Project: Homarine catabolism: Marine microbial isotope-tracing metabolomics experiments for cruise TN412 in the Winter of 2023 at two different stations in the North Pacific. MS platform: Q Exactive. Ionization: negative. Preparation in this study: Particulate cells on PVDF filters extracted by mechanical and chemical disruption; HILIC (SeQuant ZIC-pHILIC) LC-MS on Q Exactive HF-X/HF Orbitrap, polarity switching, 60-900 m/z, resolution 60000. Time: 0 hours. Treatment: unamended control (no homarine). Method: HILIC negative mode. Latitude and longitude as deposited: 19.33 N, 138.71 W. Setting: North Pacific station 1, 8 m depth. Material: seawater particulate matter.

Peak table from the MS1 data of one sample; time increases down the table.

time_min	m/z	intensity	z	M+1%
6.34	110.037	4.9e4	-	-
6.37	251.105	6.3e4	-	-
6.37	96.032	5.3e4	-	-
6.37	176.065	5.1e4	-	-
6.37	172.007	4.8e4	-	-
6.38	87.044	2.5e5	-	-
6.40	149.071	8.1e4	-	-
6.40	115.014	7.5e4	-	-
6.40	61.027	5.6e4	-	-
6.41	121.028	5.6e4	-	-
6.46	211.074	1.4e5	-	-
6.46	170.072	7.4e4	-	-
6.46	269.116	5.9e4	-	-
6.46	126.066	5.4e4	-	-
6.46	217.073	5.1e4	-	-
6.46	105.032	4.6e4	-	-
6.48	169.051	1.3e5	-	-
6.48	68.024	7.0e4	-	-
6.48	293.176	4.5e4	-	-
6.48	238.128	4.5e4	-	-
6.49	188.057	1.3e5	-	-
6.49	131.061	8.8e4	-	-
6.49	179.093	7.6e4	-	-
6.49	134.046	4.9e4	-	-
6.49	188.082	4.5e4	-	-
6.51	122.035	5.1e5	-	-
6.51	112.059	4.7e4	-	-
6.52	110.071	7.5e4	-	-
6.55	112.051	1.1e5	-	-
6.55	93.019	5.7e4	-	-
6.55	101.035	5.1e4	-	-
6.60	121.029	8.2e4	-	-
6.60	257.116	4.8e4	-	-
6.61	185.046	4.8e4	-	-
6.63	217.084	6.0e4	-	-
6.64	61.017	1.7e5	-	-
6.64	61.003	1.1e5	-	-
6.64	239.140	6.4e4	-	-
6.66	153.066	4.6e4	-	-
6.69	64.005	5.3e4	-	-
6.74	122.967	4.7e4	-	-
6.75	207.066	6.5e4	-	-
6.77	121.029	7.8e4	-	-
6.77	264.101	4.7e4	-	-
6.77	93.020	4.6e4	-	-
6.78	100.003	5.1e4	-	-
6.78	141.030	5.1e4	-	-
6.78	148.087	4.7e4	-	-
6.80	100.039	1.7e5	-	-
6.80	112.039	9.3e4	-	-
6.80	108.032	7.3e4	-	-
6.80	267.100	5.4e4	-	-
6.81	115.050	9.7e4	-	-
6.81	177.041	8.3e4	-	-
6.81	116.034	6.4e4	-	-
6.81	83.032	5.7e4	-	-
6.81	68.024	5.6e4	-	-
6.81	240.089	5.3e4	-	-
6.81	232.084	5.2e4	-	-
6.81	215.010	5.2e4	-	-
6.83	164.071	4.6e4	-	-
6.84	74.993	2.7e5	-	-
6.87	257.116	6.6e4	-	-
6.87	135.075	5.6e4	-	-
6.87	218.068	5.5e4	-	-
6.90	115.039	4.9e4	-	-
6.90	146.024	4.8e4	-	-
6.92	146.965	6.8e4	-	-
6.92	85.003	6.1e4	-	-
6.92	144.043	5.4e4	-	-
6.92	227.009	4.6e4	-	-
6.93	109.003	6.9e4	-	-
6.93	179.093	6.0e4	-	-
6.93	126.066	4.9e4	-	-
6.95	95.024	5.5e5	-	-
6.95	110.043	1.8e5	-	-
6.95	214.081	1.3e5	-	-
6.95	146.046	7.5e4	-	-
6.95	190.081	5.8e4	-	-
6.95	240.100	5.7e4	-	-
6.95	282.111	5.7e4	-	-
6.96	142.040	1.4e5	-	-
6.96	147.030	9.8e4	-	-
6.96	218.105	9.5e4	-	-
6.96	197.083	8.2e4	-	-
6.96	192.089	8.1e4	-	-
6.96	126.030	7.5e4	-	-
6.96	119.043	7.3e4	-	-
6.96	207.088	6.6e4	-	-
6.96	93.019	6.3e4	-	-
6.96	214.109	6.1e4	-	-
6.96	170.072	5.5e4	-	-
6.98	175.098	5.9e4	-	-
6.98	168.077	5.0e4	-	-
7.00	217.073	8.1e4	-	-
7.00	147.075	5.1e4	-	-
7.00	199.098	4.8e4	-	-
7.01	137.054	6.6e4	-	-
7.03	121.028	6.7e4	-	-
7.06	72.992	7.5e4	-	-
7.06	64.018	6.6e4	-	-
7.06	190.062	5.5e4	-	-
7.06	83.032	5.4e4	-	-
7.06	160.087	4.7e4	-	-
7.07	61.017	2.8e5	-	-
7.07	219.088	6.6e4	-	-
7.07	80.024	6.0e4	-	-
7.07	215.010	5.9e4	-	-
7.07	220.084	5.6e4	-	-
7.09	87.044	3.0e5	-	-
7.09	184.007	5.3e4	-	-
7.12	129.091	6.5e4	-	-
7.12	114.935	5.0e4	-	-
7.15	203.057	6.0e4	-	-
7.16	96.959	6.5e4	-	-
7.18	185.046	5.8e4	-	-
7.18	266.116	4.8e4	-	-
7.18	120.043	4.7e4	-	-
7.19	61.002	1.2e5	-	-
7.22	169.098	1.5e5	-	-
7.22	79.956	6.9e4	-	-
7.26	64.018	5.5e4	-	-
7.27	135.030	1.4e5	-	-
7.30	97.003	7.2e4	-	-
7.30	190.062	5.0e4	-	-
7.32	214.109	4.9e4	-	-
7.36	76.987	3.3e5	-	-
7.36	83.032	6.9e4	-	-
7.38	96.019	4.5e4	-	-
7.38	143.082	4.4e4	-	-
7.39	146.965	5.1e4	-	-
7.42	214.081	1.1e5	-	-
7.42	207.088	6.5e4	-	-
7.42	206.047	5.7e4	-	-
7.44	135.970	5.2e4	-	-
7.50	90.027	1.2e5	-	-
7.55	187.098	7.6e4	-	-
7.56	117.020	1.6e5	-	-
7.56	116.034	8.5e4	-	-
7.56	146.046	8.1e4	-	-
7.56	77.013	6.0e4	-	-
7.56	181.073	5.1e4	-	-
7.56	179.093	4.7e4	-	-
7.58	165.041	7.1e4	-	-
7.58	220.084	5.4e4	-	-
7.58	95.975	4.8e4	-	-
7.62	121.028	8.3e4	-	-
7.62	71.013	6.0e4	-	-
7.62	199.098	5.5e4	-	-
7.62	184.007	4.8e4	-	-
7.64	140.985	9.0e4	-	-
7.64	158.055	7.6e4	-	-
7.64	336.328	4.5e4	-	-
7.65	80.024	5.3e4	-	-
7.67	141.066	7.7e4	-	-
7.67	252.101	6.7e4	-	-
7.67	226.110	6.5e4	-	-
7.67	179.093	5.6e4	-	-
7.67	195.067	4.5e4	-	-
7.68	116.024	3.3e5	-	-
7.68	133.040	3.0e5	-	-
7.68	135.055	2.8e5	-	-
7.68	133.059	2.4e5	-	-
7.68	210.078	2.4e5	-	-
7.68	146.035	2.3e5	-	-
7.68	213.089	2.2e5	-	-
7.68	137.035	2.1e5	-	-
7.68	115.029	1.8e5	-	-
7.68	239.105	1.6e5	-	-
7.68	117.045	1.3e5	-	-
7.68	158.035	1.1e5	-	-
7.68	224.094	9.4e4	-	-
7.68	147.056	8.8e4	-	-
7.68	170.047	8.7e4	-	-
7.68	149.035	7.4e4	-	-
7.68	187.081	6.6e4	-	-
7.68	129.045	6.5e4	-	-
7.68	215.105	6.1e4	-	-
7.68	87.008	6.1e4	-	-
7.68	282.111	5.8e4	-	-
7.68	64.005	5.4e4	-	-
7.68	186.067	5.2e4	-	-
7.68	192.089	5.0e4	-	-
7.68	269.116	5.0e4	-	-
7.68	96.032	4.9e4	-	-
7.68	231.100	4.7e4	-	-
7.68	206.068	4.6e4	-	-
7.68	181.051	4.6e4	-	-
7.68	246.100	4.4e4	-	-
7.70	168.049	1.1e5	-	-
7.70	180.958	8.6e4	-	-
7.70	149.071	5.6e4	-	-
7.70	153.030	5.2e4	-	-
7.71	76.987	4.2e5	-	-
7.71	130.086	7.3e4	-	-
7.73	181.073	5.4e4	-	-
7.76	125.035	2.7e5	-	-
7.76	114.019	1.9e5	-	-
7.76	76.003	1.4e5	-	-
7.76	94.004	1.3e5	-	-
7.76	131.061	7.8e4	-	-
7.76	72.992	7.5e4	-	-
7.76	80.024	7.3e4	-	-
7.76	214.109	6.4e4	-	-
7.76	110.071	5.4e4	-	-
7.76	153.066	5.2e4	-	-
7.76	93.020	5.0e4	-	-
7.78	214.081	1.2e5	-	-
7.78	64.018	7.3e4	-	-
7.78	163.070	5.7e4	-	-
7.78	105.032	5.1e4	-	-
7.79	61.017	1.4e5	-	-
7.79	226.073	9.5e4	-	-
7.81	61.017	2.1e5	-	-
7.81	266.116	5.6e4	-	-
7.81	264.101	5.0e4	-	-
7.81	269.116	4.5e4	-	-
7.82	119.024	2.5e5	-	-
7.82	255.100	1.0e5	-	-
7.82	108.032	7.6e4	-	-
7.82	232.084	6.9e4	-	-
7.82	207.088	6.7e4	-	-
7.82	96.019	6.2e4	-	-
7.82	175.098	6.1e4	-	-
7.82	185.046	6.1e4	-	-
7.82	217.084	5.6e4	-	-
7.82	143.082	5.5e4	-	-
7.82	215.069	5.3e4	-	-
7.82	217.109	4.7e4	-	-
7.82	122.967	4.6e4	-	-
7.82	189.041	4.6e4	-	-
7.84	121.028	5.9e4	-	-
7.84	85.003	5.2e4	-	-
7.85	251.105	7.4e4	-	-
7.85	234.100	5.4e4	-	-
7.85	61.010	4.9e4	-	-
7.87	203.057	7.1e4	-	-
7.87	144.043	4.8e4	-	-
7.87	220.084	4.6e4	-	-
7.88	125.035	2.3e5	-	-
7.88	61.002	2.1e5	-	-
7.88	92.013	6.4e4	-	-
7.88	215.010	4.9e4	-	-
7.90	124.059	6.5e4	-	-
7.90	152.082	6.3e4	-	-
7.91	78.918	5.3e4	-	-
7.99	61.005	6.5e4	-	-
7.99	61.010	4.6e4	-	-
8.07	116.071	7.2e4	-	-
8.07	217.073	5.1e4	-	-
8.08	61.002	1.8e5	-	-
8.08	178.072	8.8e4	-	-
8.08	61.027	6.7e4	-	-
8.08	218.068	6.3e4	-	-
8.08	269.116	5.9e4	-	-
8.08	64.005	5.5e4	-	-
8.08	163.070	4.7e4	-	-
8.08	266.116	4.5e4	-	-
8.13	71.013	6.4e4	-	-
8.16	214.082	1.4e5	-	-
8.19	190.081	5.9e4	-	-
8.20	179.093	6.1e4	-	-
8.20	68.024	4.8e4	-	-
8.23	66.017	7.2e4	-	-
8.23	96.032	5.8e4	-	-
8.23	105.032	4.7e4	-	-
8.23	80.024	4.6e4	-	-
8.25	152.046	1.7e5	-	-
8.25	214.109	6.1e4	-	-
8.25	219.088	5.6e4	-	-
8.29	242.105	1.2e5	-	-
8.29	151.039	8.0e4	-	-
8.29	135.038	7.5e4	-	-
8.29	176.094	6.6e4	-	-
8.29	69.016	5.7e4	-	-
8.29	190.062	5.3e4	-	-
8.29	126.066	5.1e4	-	-
8.29	143.082	4.5e4	-	-
8.31	251.105	6.7e4	-	-
8.31	115.039	4.5e4	-	-
8.32	61.017	2.1e5	-	-
8.32	162.041	1.8e5	-	-
8.32	116.928	1.2e5	-	-
8.32	189.089	7.8e4	-	-
8.32	148.070	6.3e4	-	-
8.32	240.089	6.0e4	-	-
8.32	226.073	5.9e4	-	-
8.32	217.073	5.6e4	-	-
8.32	152.082	5.4e4	-	-
8.32	195.067	5.3e4	-	-
8.32	64.005	5.3e4	-	-
8.32	170.072	5.2e4	-	-
8.32	163.070	5.0e4	-	-
8.32	253.084	4.9e4	-	-
8.32	188.083	4.5e4	-	-
8.34	61.001	4.2e5	-	-
8.34	61.017	1.8e5	-	-
8.34	112.039	7.6e4	-	-
8.34	107.060	7.1e4	-	-
8.34	149.071	5.6e4	-	-
8.34	168.077	5.2e4	-	-
8.36	78.918	5.5e4	-	-
8.36	153.066	4.5e4	-	-
8.37	61.004	5.5e4	-	-
8.42	168.015	6.0e4	-	-
8.42	150.017	5.2e4	-	-
8.43	124.990	4.4e5	-	-
8.43	61.036	8.4e4	-	-
8.43	176.065	6.0e4	-	-
8.43	231.100	5.2e4	-	-
8.45	144.056	4.2e5	-	-
8.45	125.035	2.0e5	-	-
8.45	170.996	1.2e5	-	-
8.45	61.027	7.4e4	-	-
8.45	129.045	4.5e4	-	-
8.46	110.071	5.0e4	-	-
8.46	170.072	5.0e4	-	-
8.48	121.028	7.5e4	-	-
8.51	135.970	6.3e4	-	-
8.51	215.105	5.0e4	-	-
8.55	175.098	5.9e4	-	-
8.55	217.084	5.3e4	-	-
8.55	246.100	5.2e4	-	-
8.55	137.940	4.9e4	-	-
8.55	139.016	4.9e4	-	-
8.55	264.101	4.8e4	-	-
8.55	112.059	4.6e4	-	-
8.60	218.068	6.3e4	-	-
8.60	168.077	5.2e4	-	-
8.60	215.010	4.6e4	-	-
8.62	92.013	6.2e4	-	-
8.62	181.052	4.8e4	-	-
8.63	90.970	1.4e5	-	-
8.63	126.019	4.5e4	-	-
8.65	151.039	5.7e4	-	-
8.65	145.059	5.1e4	-	-
8.65	222.078	4.9e4	-	-
8.66	117.091	6.1e4	-	-
8.66	256.236	5.5e4	-	-
8.71	111.055	5.2e5	-	-
8.71	114.019	1.8e5	-	-
8.71	98.035	1.5e5	-	-
8.71	120.019	1.5e5	-	-
8.71	115.014	9.6e4	-	-
8.71	177.041	6.1e4	-	-
8.71	153.030	6.0e4	-	-
8.71	141.030	5.8e4	-	-
8.71	188.083	5.2e4	-	-
8.71	80.024	4.8e4	-	-
8.71	214.109	4.6e4	-	-
8.71	155.045	4.5e4	-	-
8.72	61.002	1.6e5	-	-
8.72	61.027	6.1e4	-	-
8.77	79.956	5.4e4	-	-
8.80	80.964	4.5e5	-	-
8.82	215.094	7.4e4	-	-
8.82	187.098	7.1e4	-	-
8.82	144.043	6.9e4	-	-
8.82	240.089	6.8e4	-	-
8.82	71.013	6.0e4	-	-
8.82	68.024	5.9e4	-	-
8.82	217.073	5.1e4	-	-
8.82	267.100	4.5e4	-	-
8.83	180.052	7.6e4	-	-
8.83	137.054	7.3e4	-	-
8.83	114.055	5.1e4	-	-
8.85	176.094	6.4e4	-	-
8.85	115.039	4.8e4	-	-
8.85	176.065	4.7e4	-	-
8.85	181.051	4.6e4	-	-
8.86	210.059	1.0e5	-	-
8.86	61.027	4.8e4	-	-
8.88	268.071	9.9e4	-	-
8.88	137.940	4.6e4	-	-
8.91	121.028	6.4e4	-	-
8.92	172.051	8.9e4	-	-
8.92	180.077	8.9e4	-	-
8.92	251.105	6.4e4	-	-
8.92	170.072	5.9e4	-	-
8.92	163.070	4.9e4	-	-
8.92	147.075	4.7e4	-	-
8.94	183.067	1.9e5	-	-
8.94	162.030	7.1e4	-	-
8.94	149.035	5.3e4	-	-
8.95	202.109	4.6e4	-	-
8.95	195.067	4.5e4	-	-
8.97	87.019	5.7e4	-	-
8.98	95.979	1.5e5	-	-
8.98	61.002	1.2e5	-	-
8.98	96.976	1.0e5	-	-
8.98	176.046	9.1e4	-	-
8.98	152.082	7.2e4	-	-
8.98	103.029	6.5e4	-	-
8.98	215.069	5.1e4	-	-
9.00	141.030	5.4e4	-	-
9.00	100.003	5.2e4	-	-
9.00	149.071	5.1e4	-	-
9.02	61.036	9.7e4	-	-
9.02	129.045	6.4e4	-	-
9.02	220.084	4.4e4	-	-
